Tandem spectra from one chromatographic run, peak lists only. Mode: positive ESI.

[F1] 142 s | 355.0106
{309.0654 | 100.0; 337.0077 | 87.6; 294.9909 | 45.1; 293.0036 | 40.8; 323.0770 | 27.2; 311.0793 | 15.7; 247.1756 | 7.3; 337.9852 | 5.3; 346.4091 | 5.2; 215.0084 | 5.2}

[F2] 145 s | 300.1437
{283.1506 | 100.0; 241.2067 | 15.4; 282.2131 | 11.1; 256.1170 | 4.7}

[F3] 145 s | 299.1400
{281.0853 | 100.0; 199.1308 | 65.4; 271.1213 | 45.2; 239.2304 | 35.4; 282.0421 | 26.1; 225.0675 | 22.4; 284.1118 | 21.2; 263.1296 | 18.7; 253.1831 | 17.9; 255.1381 | 17.8}

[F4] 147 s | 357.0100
{357.0080 | 100.0; 296.9868 | 18.1; 311.0023 | 16.8; 247.0920 | 11.9; 267.0123 | 2.9; 295.0085 | 1.7; 252.9968 | 1.7; 143.0814 | 1.6; 209.0781 | 1.6; 295.9932 | 1.6}

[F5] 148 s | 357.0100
{339.0846 | 100.0; 209.0827 | 82.5; 311.0136 | 74.2; 283.1685 | 68.0; 297.0297 | 64.0; 294.9599 | 54.1; 348.7326 | 37.2; 137.0422 | 33.8; 325.1902 | 29.9; 338.3557 | 26.9}

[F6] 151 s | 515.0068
{186.9950 | 100.0; 268.9981 | 49.4; 104.9919 | 32.7}

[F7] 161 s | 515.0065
{186.9950 | 100.0; 268.9980 | 48.2; 104.9919 | 31.2}

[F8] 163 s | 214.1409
{196.1068 | 100.0; 181.9030 | 37.3; 131.0835 | 32.4; 195.0751 | 19.3; 187.9654 | 19.2; 168.1801 | 15.4; 186.1204 | 14.4; 155.1048 | 12.2; 97.0499 | 11.7; 170.0405 | 11.6}

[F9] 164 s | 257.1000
{159.0282 | 100.0; 239.1251 | 16.7; 174.9636 | 6.4; 211.2213 | 5.7; 225.2134 | 5.3}

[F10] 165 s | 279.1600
{149.0230 | 100.0; 128.9532 | 9.8; 191.1039 | 8.0; 95.0852 | 7.2; 221.1150 | 6.1; 261.2216 | 4.9}

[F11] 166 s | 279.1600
{205.0825 | 100.0; 149.0174 | 19.5; 261.2445 | 10.1}

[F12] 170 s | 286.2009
{227.1724 | 100.0; 204.2319 | 30.6; 85.0915 | 19.8; 268.2420 | 8.4; 269.1666 | 8.0; 177.0368 | 6.3; 226.0883 | 5.1}

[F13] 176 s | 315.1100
{255.0979 | 100.0; 297.1140 | 55.8; 283.0306 | 29.2; 85.0510 | 19.9; 256.1257 | 19.1; 153.1182 | 11.4; 287.1768 | 9.0; 274.1575 | 5.4; 298.1484 | 4.1; 285.0758 | 4.0}

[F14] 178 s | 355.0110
{337.1523 | 100.0; 309.1884 | 75.5; 295.0403 | 65.7; 338.1726 | 44.5; 312.1546 | 26.4; 281.3427 | 25.0; 293.0772 | 24.9; 311.0196 | 22.5; 313.0952 | 17.6; 267.0079 | 14.6}

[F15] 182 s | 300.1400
{283.1733 | 100.0; 259.0768 | 11.6}

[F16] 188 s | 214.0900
{197.1798 | 100.0; 196.2232 | 65.5; 179.1899 | 42.4; 168.1432 | 29.1; 158.0963 | 24.4; 161.1969 | 20.2; 157.0066 | 16.8; 172.9046 | 16.6; 115.1523 | 10.4; 99.0384 | 8.8}

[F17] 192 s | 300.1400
{283.1436 | 100.0; 282.1981 | 16.3; 256.0158 | 4.1}

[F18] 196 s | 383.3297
{365.2772 | 100.0; 366.2220 | 21.2; 247.2380 | 15.9; 347.1809 | 14.0; 323.1880 | 13.7; 325.0633 | 12.4; 163.0768 | 11.2; 339.9918 | 8.3; 309.2368 | 8.0; 175.1184 | 6.6}

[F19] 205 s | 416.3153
{399.1780 | 100.0; 398.2057 | 92.7; 357.0479 | 37.0; 397.3083 | 30.5; 358.0093 | 29.7; 118.9968 | 29.3; 374.9850 | 25.8; 120.1415 | 24.4; 263.0872 | 22.0; 371.3256 | 21.6}

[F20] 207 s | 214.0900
{158.1724 | 100.0; 196.1418 | 29.0; 141.0590 | 26.9; 181.9612 | 18.9; 142.0858 | 18.3; 168.1757 | 16.4; 178.1990 | 15.4; 156.1829 | 14.8; 112.0998 | 10.6; 155.0870 | 7.2}

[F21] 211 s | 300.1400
{283.0467 | 100.0; 300.1441 | 55.5; 282.1331 | 19.0; 256.0323 | 10.7; 255.0551 | 9.9}

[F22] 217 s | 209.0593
{149.0553 | 100.0; 190.9884 | 79.1; 167.0361 | 51.7}

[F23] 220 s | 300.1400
{283.0807 | 100.0; 282.2132 | 28.8; 256.0567 | 19.2; 242.1962 | 16.4; 270.1214 | 11.3; 283.7620 | 10.8; 271.2875 | 7.3; 259.0774 | 6.9; 226.2334 | 6.3; 272.1628 | 6.1}

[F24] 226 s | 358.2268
{340.2930 | 100.0; 298.2896 | 31.1; 341.1596 | 24.2; 313.0670 | 24.1; 247.2177 | 19.7; 243.2916 | 18.7; 323.1590 | 18.3; 181.1434 | 16.2; 299.0758 | 15.3; 203.2416 | 15.1}

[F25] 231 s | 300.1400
{283.1682 | 100.0; 282.2809 | 17.5; 242.1323 | 6.2; 241.0535 | 5.6; 258.0001 | 4.5; 106.0731 | 4.4}

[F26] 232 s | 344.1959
{104.9923 | 100.0; 262.9823 | 94.4; 284.1926 | 89.1; 312.1007 | 67.3; 256.0342 | 66.4; 300.0255 | 51.4; 285.2057 | 47.9; 285.1954 | 43.4; 207.8888 | 29.4; 268.3123 | 27.5}

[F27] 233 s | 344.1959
{285.1463 | 100.0; 327.1878 | 90.6; 284.3197 | 37.1; 300.0706 | 35.9; 326.2202 | 30.6; 85.0556 | 27.4; 312.1678 | 19.8; 282.9273 | 14.5; 262.9758 | 12.0; 286.2181 | 8.9}

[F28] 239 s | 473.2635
{357.1448 | 100.0; 119.0853 | 71.7; 455.3511 | 42.2; 437.3417 | 29.3; 378.2202 | 25.4; 393.7044 | 23.1; 353.0209 | 23.0; 256.0415 | 22.2; 323.3004 | 21.2; 466.0221 | 20.9}

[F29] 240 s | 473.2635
{455.3301 | 100.0; 415.1948 | 35.9; 437.3935 | 34.9; 413.1379 | 31.5; 454.3949 | 20.0; 427.4084 | 15.5; 456.1114 | 11.9; 375.2587 | 10.6; 428.7830 | 8.4; 431.4128 | 8.3}

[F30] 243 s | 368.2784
{189.1854 | 100.0; 323.9341 | 62.9; 309.1690 | 62.7; 207.1421 | 59.8; 85.0103 | 53.1; 350.1916 | 18.5; 147.1118 | 14.1; 133.0907 | 13.8; 156.9838 | 11.9; 123.1068 | 11.7}

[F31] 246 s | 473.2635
{455.3835 | 100.0; 437.3653 | 38.7; 415.1392 | 31.2; 454.4756 | 31.1; 413.0595 | 17.6; 428.6927 | 11.2; 357.0416 | 10.6; 427.4742 | 9.8; 341.2621 | 9.7; 251.2233 | 9.4}

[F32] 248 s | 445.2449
{445.2417 | 100.0; 427.3192 | 89.2; 409.3087 | 49.8; 300.1436 | 30.2; 399.3280 | 26.4; 329.2453 | 18.5; 341.0150 | 17.5; 331.2243 | 16.6; 385.3075 | 16.4; 145.1034 | 11.9}

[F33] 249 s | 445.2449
{427.2849 | 100.0; 429.0814 | 43.0; 409.2542 | 33.9; 385.1001 | 12.7; 428.1880 | 10.5; 399.3894 | 8.5; 436.6944 | 8.3; 426.4197 | 8.3; 391.2560 | 6.3; 315.0809 | 5.8}

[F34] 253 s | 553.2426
{495.1917 | 100.0; 535.4625 | 15.3; 534.4278 | 7.1; 493.1424 | 6.3}

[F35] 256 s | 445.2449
{427.3194 | 100.0; 445.2422 | 70.8; 409.3088 | 69.4; 399.3216 | 44.1; 385.3107 | 25.6; 300.1439 | 20.0; 331.2254 | 18.8; 197.0788 | 17.9; 391.2988 | 17.1; 341.0202 | 16.1}

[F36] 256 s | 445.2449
{427.3554 | 100.0; 429.1079 | 60.0; 409.3119 | 47.9; 385.1678 | 15.0; 428.4108 | 13.4; 399.3524 | 12.6; 426.4910 | 9.4; 391.3543 | 8.7; 436.6538 | 8.6; 329.4101 | 7.1}

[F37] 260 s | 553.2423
{495.1901 | 100.0; 439.1281 | 32.7; 164.9197 | 17.9; 433.2309 | 17.6; 369.1833 | 16.5; 467.2084 | 9.1; 155.1058 | 8.9; 156.1098 | 8.3; 512.2634 | 5.5; 273.9823 | 5.5}

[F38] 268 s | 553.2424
{495.1895 | 100.0; 439.1289 | 45.8; 369.1811 | 23.5; 313.1209 | 8.2; 378.2112 | 6.1; 308.6716 | 5.9; 273.1997 | 5.3; 281.0654 | 5.1; 254.8348 | 5.1; 315.2741 | 5.1}

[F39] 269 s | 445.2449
{445.2437 | 100.0; 427.3197 | 99.3; 409.3073 | 53.8; 199.1889 | 40.5; 265.8214 | 32.7; 148.1758 | 31.2; 114.0887 | 29.4}

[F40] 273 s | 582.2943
{495.1777 | 100.0; 563.5857 | 12.2; 564.4063 | 9.3; 295.1660 | 5.1}

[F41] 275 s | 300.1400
{283.1666 | 100.0; 281.9688 | 62.9; 258.9188 | 56.9; 115.0529 | 19.9; 256.0586 | 17.4; 270.0249 | 12.7; 135.1299 | 12.1; 264.1920 | 12.0; 240.9890 | 10.3; 253.7714 | 9.4}

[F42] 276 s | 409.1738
{391.3703 | 100.0; 349.0987 | 28.3; 390.3442 | 22.4; 283.2521 | 17.6; 392.3111 | 15.7; 351.0012 | 15.3; 373.2311 | 14.0; 365.2835 | 11.3; 374.2270 | 10.8; 177.0623 | 8.8}

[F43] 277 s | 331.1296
{275.0507 | 100.0; 175.0299 | 65.7; 231.0238 | 36.2; 313.2329 | 16.3; 83.0404 | 8.5; 227.0883 | 8.3; 180.9941 | 7.5; 101.0779 | 4.2}

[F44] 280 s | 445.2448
{427.4023 | 100.0; 409.1840 | 75.3; 429.2601 | 54.0; 384.7439 | 25.3; 436.9456 | 22.2; 386.8250 | 20.6; 385.3885 | 18.5; 333.1462 | 18.1; 361.3081 | 16.4; 357.0125 | 15.3}

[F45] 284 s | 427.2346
{315.1997 | 100.0; 185.0728 | 67.5; 409.3217 | 47.7; 410.2709 | 30.2; 297.2126 | 20.3; 203.0630 | 18.2; 269.1122 | 16.5; 368.9825 | 6.5; 344.9311 | 6.1; 408.4821 | 5.4}

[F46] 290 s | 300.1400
{283.1356 | 100.0; 282.2343 | 68.1; 239.9479 | 44.5; 258.1655 | 38.5; 254.9527 | 21.7; 181.0030 | 19.0; 253.2967 | 17.5; 241.1156 | 15.4; 256.7775 | 12.2; 283.9106 | 10.9}

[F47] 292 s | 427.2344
{315.1946 | 100.0; 185.1129 | 59.6; 409.2467 | 42.7; 410.3476 | 26.3; 297.1407 | 24.1; 203.1939 | 17.1; 269.2694 | 16.7; 369.1811 | 5.4; 366.8093 | 5.1; 391.2550 | 4.6}

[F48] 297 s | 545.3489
{96.0803 | 100.0; 97.0836 | 31.0; 377.1960 | 10.3; 527.2980 | 10.2; 345.1414 | 10.1; 227.0814 | 8.3; 128.9524 | 6.2; 167.9930 | 5.9; 137.0914 | 5.0; 366.9754 | 4.9}

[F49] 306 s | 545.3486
{527.3760 | 100.0; 485.2059 | 54.8; 487.2704 | 39.3; 526.6028 | 24.6; 489.1753 | 20.3; 501.2312 | 19.0; 509.3326 | 14.4; 519.0630 | 10.7; 535.6030 | 10.5; 528.2790 | 9.6}

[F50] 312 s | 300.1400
{282.2306 | 100.0; 283.1646 | 69.5; 259.0379 | 18.8; 240.1497 | 16.9; 241.1292 | 13.6; 213.0083 | 13.3; 230.0924 | 11.8; 255.1988 | 9.5; 256.8603 | 9.0; 258.1144 | 8.6}

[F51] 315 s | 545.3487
{545.3522 | 100.0; 527.5678 | 79.9; 536.1548 | 55.5; 485.0245 | 37.3; 509.5422 | 23.1; 536.8806 | 21.8; 385.4725 | 17.2; 461.2910 | 17.0; 329.2501 | 14.8; 297.2966 | 14.1}

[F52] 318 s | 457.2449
{439.3268 | 100.0; 399.0529 | 16.4; 438.3952 | 15.6; 156.1856 | 14.8; 343.2145 | 14.8; 397.1250 | 12.2; 413.1812 | 10.8; 421.4526 | 9.6; 416.1966 | 6.6; 439.9586 | 5.6}

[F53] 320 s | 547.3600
{529.4453 | 100.0; 530.3954 | 91.8; 528.7301 | 48.1; 487.1487 | 13.9; 511.3994 | 10.0; 503.1019 | 8.2; 489.0555 | 7.9; 371.3336 | 7.3; 279.2669 | 7.0; 459.3410 | 5.9}

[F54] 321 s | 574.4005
{556.4751 | 100.0; 555.4724 | 56.6; 557.4001 | 29.7; 277.3046 | 15.4; 399.3121 | 14.4; 514.3412 | 13.6; 488.3188 | 13.0; 463.3850 | 12.4; 464.3531 | 10.6; 565.2771 | 10.1}

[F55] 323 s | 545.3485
{527.5127 | 100.0; 405.0762 | 37.6; 526.5548 | 36.9; 501.2997 | 36.6; 519.7668 | 26.8; 536.8752 | 26.4; 298.2460 | 25.3; 499.4430 | 25.0; 433.1130 | 24.0; 487.4604 | 21.9}

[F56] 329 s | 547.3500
{529.4440 | 100.0; 530.4679 | 68.8; 528.4984 | 20.4; 538.3577 | 11.4; 487.2986 | 8.7; 503.1744 | 5.3; 488.7492 | 5.0; 371.1167 | 4.1}

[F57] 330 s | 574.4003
{556.4945 | 100.0; 555.4251 | 72.8; 574.3989 | 52.4; 557.4753 | 23.0; 488.0599 | 12.3; 459.3814 | 11.5; 538.5440 | 10.6; 537.6010 | 8.9; 481.5365 | 8.8; 514.2626 | 8.7}

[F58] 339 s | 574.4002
{556.4338 | 100.0; 555.5104 | 56.6; 488.2820 | 31.5; 557.2998 | 19.7; 487.2947 | 19.5; 538.5923 | 16.7; 277.2831 | 15.8; 537.5734 | 14.0; 514.3527 | 13.9; 455.1804 | 9.1}

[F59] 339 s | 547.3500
{529.4240 | 100.0; 530.4065 | 70.7; 547.3454 | 30.6; 528.5689 | 25.1; 538.2900 | 11.3; 371.2898 | 7.9; 487.3885 | 7.1; 538.9868 | 6.8; 486.6778 | 6.1; 511.4322 | 5.2}

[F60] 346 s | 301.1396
{283.2551 | 100.0; 245.1115 | 61.3; 259.9746 | 36.6; 213.0978 | 26.2; 191.1180 | 20.6; 241.0805 | 16.0; 265.2582 | 15.9; 259.0623 | 15.8; 257.0480 | 15.4; 177.1793 | 11.2}

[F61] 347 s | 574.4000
{556.4120 | 100.0; 557.3925 | 45.9; 555.4157 | 25.7; 488.1787 | 11.4; 538.4137 | 9.3; 514.2538 | 6.3; 537.4232 | 5.7; 487.2819 | 4.2}

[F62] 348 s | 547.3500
{529.4282 | 100.0; 538.2321 | 68.6; 530.3640 | 63.0; 538.9527 | 36.1; 528.5287 | 17.7; 487.2985 | 8.7; 475.2946 | 7.7; 511.4791 | 7.7; 483.4355 | 6.5; 280.2849 | 5.6}

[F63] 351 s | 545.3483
{527.4144 | 100.0; 189.0854 | 24.5; 528.3751 | 18.5; 509.2636 | 17.2; 464.1392 | 16.3; 499.2959 | 15.3; 315.1223 | 15.3; 239.2506 | 14.4; 475.5555 | 13.5; 485.2393 | 12.8}

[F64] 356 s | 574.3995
{555.4700 | 100.0; 556.4575 | 96.3; 557.3474 | 33.0; 488.4090 | 32.6; 465.3468 | 15.9; 537.4579 | 12.5; 252.2973 | 10.8; 564.9816 | 10.3; 277.2183 | 9.4; 455.1880 | 9.4}

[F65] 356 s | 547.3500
{529.2591 | 100.0; 530.3934 | 60.7; 538.1710 | 12.1; 487.2808 | 6.7; 371.2455 | 5.4; 538.8506 | 4.7; 511.4675 | 4.0}

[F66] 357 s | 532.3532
{487.2529 | 100.0; 515.3237 | 38.1; 431.1946 | 22.9}

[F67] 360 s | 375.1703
{319.1091 | 100.0; 375.1721 | 65.7; 263.0467 | 57.4; 320.1128 | 11.5; 264.0501 | 4.6}

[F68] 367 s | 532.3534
{375.1713 | 100.0; 431.2334 | 88.9; 487.2961 | 33.8; 532.3536 | 6.1}

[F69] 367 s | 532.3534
{487.2560 | 100.0; 431.1859 | 22.5}

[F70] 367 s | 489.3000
{377.1773 | 100.0; 376.1747 | 55.2; 433.2407 | 17.6; 321.1144 | 12.2; 320.1109 | 11.5; 375.1743 | 7.8}

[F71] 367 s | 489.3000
{433.2031 | 100.0; 432.2626 | 29.5; 377.1408 | 11.2; 376.1780 | 6.1}

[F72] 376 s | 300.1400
{282.3106 | 100.0; 283.1290 | 61.0; 240.0898 | 52.9; 255.1163 | 32.6; 281.3437 | 26.1; 244.1710 | 17.5; 256.2426 | 15.3; 277.0255 | 13.1; 224.2532 | 12.7; 154.1844 | 11.5}

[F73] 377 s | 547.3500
{530.3177 | 100.0; 529.4654 | 71.3; 528.7303 | 28.3; 547.3432 | 22.5; 511.4207 | 11.5; 487.1112 | 9.6; 538.2330 | 7.4; 489.1497 | 6.0; 371.3071 | 5.8; 493.3855 | 5.2}

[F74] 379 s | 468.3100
{450.3188 | 100.0; 184.0566 | 27.2; 104.0935 | 14.4; 451.3610 | 5.8}

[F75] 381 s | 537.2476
{281.0514 | 100.0; 282.0507 | 93.6; 343.2632 | 77.6; 416.0327 | 75.1; 519.4016 | 54.3; 117.9916 | 50.0; 399.3053 | 49.0; 147.0646 | 43.1; 479.2023 | 43.0; 247.0797 | 42.2}

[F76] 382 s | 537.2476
{519.4740 | 100.0; 520.2932 | 41.6; 479.2583 | 39.5; 528.1808 | 38.0; 518.3878 | 24.0; 501.5065 | 18.3; 504.2188 | 15.6; 477.2975 | 11.1; 379.3240 | 10.1; 361.3542 | 9.1}

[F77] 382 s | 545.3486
{184.0729 | 100.0; 185.0765 | 17.5; 104.1065 | 4.9}

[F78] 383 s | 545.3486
{184.0458 | 100.0; 527.3724 | 79.0; 526.4082 | 57.9; 185.0545 | 14.4}

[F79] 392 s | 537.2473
{479.1032 | 100.0; 519.4520 | 56.8; 520.3044 | 23.2; 518.4575 | 21.7; 528.4811 | 14.8; 477.3416 | 11.1; 343.2777 | 9.6; 501.4454 | 8.6; 379.3997 | 6.0; 399.2696 | 4.1}

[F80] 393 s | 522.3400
{184.0728 | 100.0; 458.4068 | 50.9; 457.4029 | 44.1; 486.4016 | 38.6; 185.0766 | 37.6; 485.3992 | 34.5; 468.3916 | 32.3; 503.4088 | 27.0; 504.4123 | 26.5; 186.0772 | 24.3}

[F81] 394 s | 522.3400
{504.3581 | 100.0; 184.0916 | 74.9; 503.4202 | 70.8; 485.4467 | 42.7; 185.0647 | 28.1; 486.4488 | 27.5; 457.4265 | 27.4; 467.4362 | 24.6; 458.4214 | 16.9; 186.0544 | 16.6}

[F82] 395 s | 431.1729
{335.1604 | 100.0; 375.0829 | 97.9; 271.1820 | 36.7; 319.0320 | 20.2; 279.0764 | 15.8; 215.0876 | 15.1; 241.1798 | 14.0; 413.3517 | 13.3; 353.1670 | 6.9; 243.1475 | 5.8}

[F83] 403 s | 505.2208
{487.3541 | 100.0; 486.4763 | 75.9; 445.2827 | 45.2; 469.3715 | 37.2; 468.3787 | 34.9; 488.3864 | 17.0; 446.3425 | 11.3; 362.3421 | 8.8; 451.3347 | 8.1; 407.3459 | 7.8}

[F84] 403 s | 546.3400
{184.0728 | 100.0; 104.1065 | 44.6; 546.3450 | 36.0; 185.0764 | 30.9; 186.0771 | 18.6; 105.1097 | 11.3; 528.3351 | 9.9}

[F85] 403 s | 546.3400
{527.3687 | 100.0; 528.3440 | 56.6; 184.0646 | 26.2; 185.0524 | 7.6; 529.3513 | 6.8; 526.6744 | 4.0}

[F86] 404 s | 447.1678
{391.0698 | 100.0; 336.1376 | 84.2; 392.0671 | 71.3; 335.0384 | 52.7; 258.9297 | 35.5; 429.3250 | 33.9; 430.2763 | 26.9; 279.1000 | 24.7; 411.3316 | 24.0; 222.9868 | 21.3}

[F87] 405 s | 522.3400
{503.3889 | 100.0; 504.3821 | 97.6; 184.1031 | 37.6; 185.0809 | 13.8; 186.0573 | 5.9; 502.5435 | 5.6}

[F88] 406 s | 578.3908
{520.3564 | 100.0; 559.4785 | 28.4; 560.5820 | 18.7; 541.5306 | 5.1; 421.3640 | 4.5; 165.1220 | 4.2; 403.4377 | 4.2; 147.0716 | 4.1}

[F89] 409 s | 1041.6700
{184.0729 | 100.0; 104.1066 | 61.1; 521.3419 | 54.2; 520.3392 | 36.3; 522.3445 | 36.0; 185.0764 | 18.8; 105.1099 | 10.7; 503.3322 | 10.6; 502.3286 | 7.2; 504.3345 | 6.6}

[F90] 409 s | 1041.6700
{521.3633 | 100.0; 520.4427 | 78.6; 522.3238 | 44.6; 624.4751 | 35.2; 623.5180 | 21.6; 625.4456 | 20.6; 503.3514 | 13.7; 502.3542 | 11.7; 535.3768 | 6.9; 504.3470 | 6.6}

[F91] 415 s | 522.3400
{184.0729 | 100.0; 104.1066 | 44.8; 185.0766 | 42.9; 186.0773 | 28.4; 522.3453 | 24.5; 105.1099 | 14.3; 504.3343 | 12.8}

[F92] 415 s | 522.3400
{504.3411 | 100.0; 503.3488 | 49.4; 184.0368 | 26.3; 185.0638 | 8.8; 186.0425 | 5.7}

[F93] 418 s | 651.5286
{633.3929 | 100.0; 184.0731 | 58.2; 649.3700 | 56.7; 543.4557 | 26.4; 533.2985 | 25.9; 127.9968 | 25.8; 218.0930 | 24.8; 150.8813 | 24.0; 357.0748 | 23.7; 180.8607 | 22.2}

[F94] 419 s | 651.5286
{633.3574 | 100.0; 520.3319 | 29.1; 593.3477 | 26.3; 634.4333 | 13.1; 615.4118 | 12.3; 595.2639 | 10.0; 591.2578 | 9.2; 649.3827 | 8.4; 642.8887 | 7.7; 607.4470 | 6.2}

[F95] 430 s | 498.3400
{184.0729 | 100.0; 185.0765 | 42.2; 186.0773 | 33.5; 480.3357 | 4.1}

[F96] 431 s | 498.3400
{183.9941 | 100.0; 479.3280 | 80.7; 480.3080 | 78.6; 185.0431 | 35.6; 186.0685 | 16.9; 478.3109 | 4.0}

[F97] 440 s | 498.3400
{184.0728 | 100.0; 185.0764 | 40.8; 186.0771 | 30.6; 104.1065 | 10.4; 480.3339 | 5.9}

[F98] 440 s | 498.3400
{480.3500 | 100.0; 184.0347 | 65.4; 185.0563 | 29.2; 479.3984 | 22.0; 186.0516 | 20.0; 481.3840 | 5.3; 478.2946 | 4.5}

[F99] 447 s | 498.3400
{184.0729 | 100.0; 104.1066 | 40.4; 185.0765 | 35.7; 186.0773 | 19.5; 105.1099 | 11.7; 498.3448 | 10.3; 480.3342 | 7.0; 479.3317 | 4.1}

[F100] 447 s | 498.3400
{479.3186 | 100.0; 184.0628 | 24.7; 480.2896 | 22.8; 185.0517 | 7.7; 104.0938 | 5.9}

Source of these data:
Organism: Homo sapiens
Mass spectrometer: LTQ Velos ETD
Study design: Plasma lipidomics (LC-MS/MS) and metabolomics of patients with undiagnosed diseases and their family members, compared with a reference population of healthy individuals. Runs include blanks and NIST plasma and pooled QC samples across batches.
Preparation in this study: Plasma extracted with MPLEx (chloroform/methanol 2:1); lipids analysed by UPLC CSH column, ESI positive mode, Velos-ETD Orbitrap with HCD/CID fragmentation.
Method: LC-MS/MS lipidomics, positive mode
Material: blood plasma
Clinical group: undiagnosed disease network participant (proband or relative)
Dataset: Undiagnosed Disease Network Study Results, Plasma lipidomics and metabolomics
